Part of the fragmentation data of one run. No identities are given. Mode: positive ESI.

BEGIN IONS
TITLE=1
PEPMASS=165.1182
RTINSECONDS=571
83.059 41
123.089 51
124.085 999
124.143 46
125.070 85
125.091 32
148.087 207
END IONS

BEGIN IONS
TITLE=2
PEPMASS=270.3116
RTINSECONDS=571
120.076 78
149.090 57
213.108 65
226.129 48
230.140 151
270.315 999
END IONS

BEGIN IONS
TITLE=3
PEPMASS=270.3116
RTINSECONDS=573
83.085 475
102.088 524
134.013 524
136.030 624
142.074 549
156.010 749
198.100 524
213.008 674
227.132 400
230.133 874
230.179 599
242.832 549
252.133 599
254.112 999
END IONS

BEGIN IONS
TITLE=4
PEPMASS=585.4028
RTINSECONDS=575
80.949 166
203.937 125
248.850 179
265.250 350
283.263 618
284.264 184
298.269 116
410.285 143
529.502 125
558.013 184
582.374 457
582.873 309
583.396 358
585.401 999
END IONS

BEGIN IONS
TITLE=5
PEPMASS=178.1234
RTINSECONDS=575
91.052 86
119.048 367
120.048 82
133.074 49
161.076 73
176.076 58
178.121 999
END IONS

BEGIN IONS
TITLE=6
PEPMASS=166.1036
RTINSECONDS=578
124.085 999
125.071 66
125.086 80
148.089 54
END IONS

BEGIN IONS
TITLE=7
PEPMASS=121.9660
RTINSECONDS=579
95.058 585
118.083 463
121.966 999
END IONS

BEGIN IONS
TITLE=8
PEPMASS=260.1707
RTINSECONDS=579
90.978 213
116.048 111
133.048 151
147.078 169
148.004 107
149.104 120
161.095 147
174.121 133
175.062 999
176.030 133
179.134 115
184.070 107
188.071 262
258.150 231
END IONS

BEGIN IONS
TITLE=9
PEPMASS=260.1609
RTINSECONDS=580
90.974 96
146.061 15
147.072 28
148.001 18
161.909 21
162.130 25
175.062 207
188.070 65
191.128 17
218.159 20
225.915 36
258.147 29
258.282 16
260.163 999
END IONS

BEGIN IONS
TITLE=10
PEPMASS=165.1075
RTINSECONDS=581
83.061 33
107.063 58
124.086 999
125.073 46
125.094 38
148.085 72
165.111 249
END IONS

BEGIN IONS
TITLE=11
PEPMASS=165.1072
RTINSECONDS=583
83.060 86
84.045 72
107.081 36
108.056 37
122.083 47
123.061 36
123.090 52
124.085 999
125.067 54
148.085 64
149.063 65
149.084 37
END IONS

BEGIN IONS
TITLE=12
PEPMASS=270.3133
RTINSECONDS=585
88.977 63
140.963 46
152.007 49
230.133 37
254.243 30
270.313 999
END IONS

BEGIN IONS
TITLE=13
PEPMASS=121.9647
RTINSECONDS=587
121.075 116
121.965 999
122.071 703
122.099 375
END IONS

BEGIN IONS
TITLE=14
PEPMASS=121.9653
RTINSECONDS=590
82.065 210
121.965 999
END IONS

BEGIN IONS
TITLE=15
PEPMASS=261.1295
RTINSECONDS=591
90.979 69
118.970 43
125.032 63
126.027 43
133.048 47
145.079 60
147.069 80
149.082 52
172.105 41
175.061 233
188.068 89
203.156 41
226.989 43
261.129 999
END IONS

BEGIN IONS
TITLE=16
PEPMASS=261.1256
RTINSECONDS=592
86.101 65
90.974 57
109.050 47
121.062 61
137.081 61
146.061 71
175.062 267
176.068 51
188.071 45
201.133 65
204.063 49
206.115 79
227.139 47
261.128 999
END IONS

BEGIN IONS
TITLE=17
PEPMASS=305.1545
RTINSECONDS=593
87.973 18
104.003 56
168.036 32
171.063 19
190.017 56
212.235 139
213.240 63
233.060 29
262.989 31
276.152 27
280.902 18
303.120 33
303.147 74
305.154 999
END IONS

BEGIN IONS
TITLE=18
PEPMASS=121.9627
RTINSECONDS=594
81.057 183
100.944 183
121.966 999
END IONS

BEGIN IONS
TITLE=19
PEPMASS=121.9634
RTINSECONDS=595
80.944 430
82.064 388
83.059 305
105.072 236
121.964 999
END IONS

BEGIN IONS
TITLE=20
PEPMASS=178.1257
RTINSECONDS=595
119.047 999
134.069 215
136.100 419
137.106 311
END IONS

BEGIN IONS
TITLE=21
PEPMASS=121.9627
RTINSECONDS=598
104.061 238
121.964 999
END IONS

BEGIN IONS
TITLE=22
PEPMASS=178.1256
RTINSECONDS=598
119.046 130
138.079 43
149.081 40
159.091 50
178.122 999
END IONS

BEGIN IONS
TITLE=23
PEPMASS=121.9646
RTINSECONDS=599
82.068 139
121.965 999
END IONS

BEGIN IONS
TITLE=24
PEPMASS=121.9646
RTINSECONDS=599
80.049 169
91.059 136
95.063 131
107.054 115
121.965 999
END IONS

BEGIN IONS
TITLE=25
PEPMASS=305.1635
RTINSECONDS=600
80.945 333
91.052 767
92.055 405
104.007 507
108.993 405
135.987 333
164.906 377
169.004 348
177.078 319
190.022 926
191.014 333
212.231 898
303.135 999
303.279 405
END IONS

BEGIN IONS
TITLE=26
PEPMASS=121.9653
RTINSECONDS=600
112.857 99
121.963 999
END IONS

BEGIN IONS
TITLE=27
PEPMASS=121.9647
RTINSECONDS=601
82.063 174
121.965 999
END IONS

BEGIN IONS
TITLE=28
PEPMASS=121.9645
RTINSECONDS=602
83.061 119
121.964 999
END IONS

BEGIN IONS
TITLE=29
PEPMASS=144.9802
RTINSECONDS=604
85.038 52
121.964 999
131.960 135
144.980 157
END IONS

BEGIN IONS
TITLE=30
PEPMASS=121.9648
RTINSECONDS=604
95.059 58
121.965 999
END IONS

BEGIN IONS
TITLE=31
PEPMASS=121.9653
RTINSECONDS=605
80.048 152
80.933 207
121.965 999
END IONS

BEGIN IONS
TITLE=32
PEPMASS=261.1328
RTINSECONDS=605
90.975 64
147.015 57
163.119 39
174.052 43
176.059 53
177.106 71
188.070 151
189.087 37
203.055 57
218.138 43
219.173 53
259.113 46
261.130 999
END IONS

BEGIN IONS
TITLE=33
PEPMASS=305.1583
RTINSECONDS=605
91.053 121
104.004 68
168.046 44
169.037 51
170.028 82
190.020 44
202.094 42
212.239 155
213.225 44
214.249 54
258.003 65
289.089 51
303.141 123
305.154 999
END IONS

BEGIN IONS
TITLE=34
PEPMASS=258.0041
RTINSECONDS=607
87.977 92
90.976 999
104.006 96
145.021 96
160.081 92
171.996 133
173.081 104
175.065 246
176.025 137
188.069 212
190.017 191
190.890 92
197.076 87
214.129 158
END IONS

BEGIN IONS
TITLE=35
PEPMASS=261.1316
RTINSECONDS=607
90.974 103
163.105 47
175.045 95
175.064 107
189.077 41
205.077 43
220.103 52
246.096 45
261.130 999
END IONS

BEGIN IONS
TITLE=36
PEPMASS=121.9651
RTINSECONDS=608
108.942 43
121.965 999
END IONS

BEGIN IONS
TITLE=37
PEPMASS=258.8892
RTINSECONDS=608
83.084 173
90.976 999
146.060 167
147.014 387
147.070 194
174.056 173
175.070 230
188.071 188
189.075 209
190.018 612
216.085 131
219.157 136
257.100 141
257.138 335
END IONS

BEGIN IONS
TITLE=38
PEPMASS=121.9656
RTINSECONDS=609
95.059 69
121.965 999
END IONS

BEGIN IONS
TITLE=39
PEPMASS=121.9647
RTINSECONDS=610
82.064 53
107.067 35
110.056 42
121.964 999
END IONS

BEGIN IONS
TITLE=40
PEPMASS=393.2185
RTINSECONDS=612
90.975 999
107.966 378
116.076 378
157.122 272
158.961 968
184.888 348
200.955 469
214.138 333
226.951 741
266.142 257
302.947 454
335.154 484
END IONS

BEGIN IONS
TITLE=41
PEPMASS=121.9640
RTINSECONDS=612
121.076 86
121.892 86
121.964 999
122.071 269
122.094 298
END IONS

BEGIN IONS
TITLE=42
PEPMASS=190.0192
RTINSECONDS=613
87.014 66
87.976 557
104.007 999
107.059 87
122.018 148
123.053 74
130.020 69
134.073 90
147.015 98
147.051 53
149.087 58
151.133 48
173.026 61
END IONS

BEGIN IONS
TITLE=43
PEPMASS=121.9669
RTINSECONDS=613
121.965 999
121.995 139
122.069 300
122.096 659
END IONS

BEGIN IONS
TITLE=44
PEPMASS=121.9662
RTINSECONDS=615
108.947 92
121.964 999
END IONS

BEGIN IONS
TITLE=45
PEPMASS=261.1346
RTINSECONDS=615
90.976 999
115.072 551
125.067 367
126.033 714
158.963 428
159.065 612
175.057 856
179.159 408
188.084 469
191.128 469
233.153 387
245.147 428
257.133 469
END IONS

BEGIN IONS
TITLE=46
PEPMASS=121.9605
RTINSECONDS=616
82.064 112
121.965 999
END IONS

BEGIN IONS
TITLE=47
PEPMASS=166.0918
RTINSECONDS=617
83.059 62
108.068 36
123.079 48
124.085 999
125.080 156
137.067 36
148.086 154
END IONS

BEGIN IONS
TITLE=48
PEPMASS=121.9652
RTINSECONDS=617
121.049 125
121.965 999
122.071 372
END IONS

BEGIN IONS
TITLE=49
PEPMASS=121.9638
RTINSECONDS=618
95.060 104
121.964 999
END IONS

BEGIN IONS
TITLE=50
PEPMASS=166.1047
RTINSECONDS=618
83.058 38
84.049 37
123.079 35
124.085 999
125.087 46
126.085 34
148.083 51
END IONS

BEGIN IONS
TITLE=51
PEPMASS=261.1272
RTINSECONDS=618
90.966 62
125.031 46
147.090 34
149.013 43
150.100 59
158.961 28
159.059 32
175.057 55
203.111 52
214.023 27
261.128 999
END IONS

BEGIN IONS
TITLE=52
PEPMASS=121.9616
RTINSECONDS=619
83.061 73
121.963 999
END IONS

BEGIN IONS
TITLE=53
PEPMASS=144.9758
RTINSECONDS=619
85.041 37
104.045 44
121.964 999
131.960 228
END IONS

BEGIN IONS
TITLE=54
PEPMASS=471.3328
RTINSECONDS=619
155.965 67
190.903 62
217.051 112
226.947 70
249.074 79
300.975 81
327.068 79
345.199 112
357.049 67
400.941 79
426.354 76
468.315 87
469.367 98
471.331 999
END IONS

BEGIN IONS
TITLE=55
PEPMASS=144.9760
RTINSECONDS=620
121.965 999
131.961 237
END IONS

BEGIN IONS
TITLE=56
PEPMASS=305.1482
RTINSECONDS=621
87.974 418
91.053 808
92.054 245
146.995 245
162.995 300
170.031 381
184.122 209
190.019 545
191.032 263
212.233 999
233.189 227
258.006 445
262.126 263
303.145 336
END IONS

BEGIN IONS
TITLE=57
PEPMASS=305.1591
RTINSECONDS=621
86.038 53
90.976 51
91.054 149
104.011 47
147.019 53
150.068 58
151.011 134
168.035 127
170.027 83
190.018 76
212.235 114
286.194 47
303.140 116
305.155 999
END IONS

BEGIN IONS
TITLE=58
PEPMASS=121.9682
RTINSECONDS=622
121.941 88
121.965 999
122.073 146
122.091 183
END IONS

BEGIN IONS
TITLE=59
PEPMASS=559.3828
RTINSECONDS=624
90.978 97
120.001 76
138.055 89
171.135 82
190.018 84
193.117 79
226.950 284
242.283 79
294.945 103
471.033 89
488.165 116
515.314 134
518.979 116
559.386 999
END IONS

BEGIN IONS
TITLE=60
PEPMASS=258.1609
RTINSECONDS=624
90.976 999
104.005 171
122.019 67
146.058 57
147.014 158
155.964 57
174.114 97
175.060 225
176.062 64
190.023 137
191.009 70
234.996 74
237.866 54
256.293 77
END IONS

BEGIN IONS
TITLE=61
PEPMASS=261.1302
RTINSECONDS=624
90.975 66
111.080 34
126.028 36
146.057 48
147.073 35
148.874 63
158.958 32
159.117 39
175.059 38
177.086 35
178.091 34
259.131 38
259.221 58
261.129 999
END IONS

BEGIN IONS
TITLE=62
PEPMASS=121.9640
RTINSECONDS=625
77.943 117
95.060 90
121.965 999
END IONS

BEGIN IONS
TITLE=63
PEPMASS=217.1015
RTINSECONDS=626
80.933 60
80.948 78
82.943 75
90.978 153
145.086 78
148.933 156
149.108 96
161.003 69
161.099 75
170.084 63
174.105 99
189.091 66
201.135 57
217.105 999
END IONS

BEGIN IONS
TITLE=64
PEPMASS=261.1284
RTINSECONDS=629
90.974 34
126.029 101
130.072 41
135.073 34
138.105 54
146.056 31
147.069 46
147.117 46
163.106 42
175.061 68
176.065 36
259.113 42
261.130 999
END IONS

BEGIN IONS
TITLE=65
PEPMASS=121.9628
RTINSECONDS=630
96.079 81
103.954 69
121.965 999
END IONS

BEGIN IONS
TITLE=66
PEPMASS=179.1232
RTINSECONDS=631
119.048 999
126.066 511
152.120 813
179.119 860
END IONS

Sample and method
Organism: Homo sapiens
MS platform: maXis impact HD
Study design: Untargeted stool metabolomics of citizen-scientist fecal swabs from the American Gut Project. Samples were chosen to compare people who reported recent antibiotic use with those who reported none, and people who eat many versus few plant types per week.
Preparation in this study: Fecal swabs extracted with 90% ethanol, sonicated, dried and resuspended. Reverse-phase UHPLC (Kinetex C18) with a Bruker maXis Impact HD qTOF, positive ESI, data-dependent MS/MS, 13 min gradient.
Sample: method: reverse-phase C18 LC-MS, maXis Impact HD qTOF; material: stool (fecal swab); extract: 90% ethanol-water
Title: American Gut Phase 1 - Metabolomics
Repository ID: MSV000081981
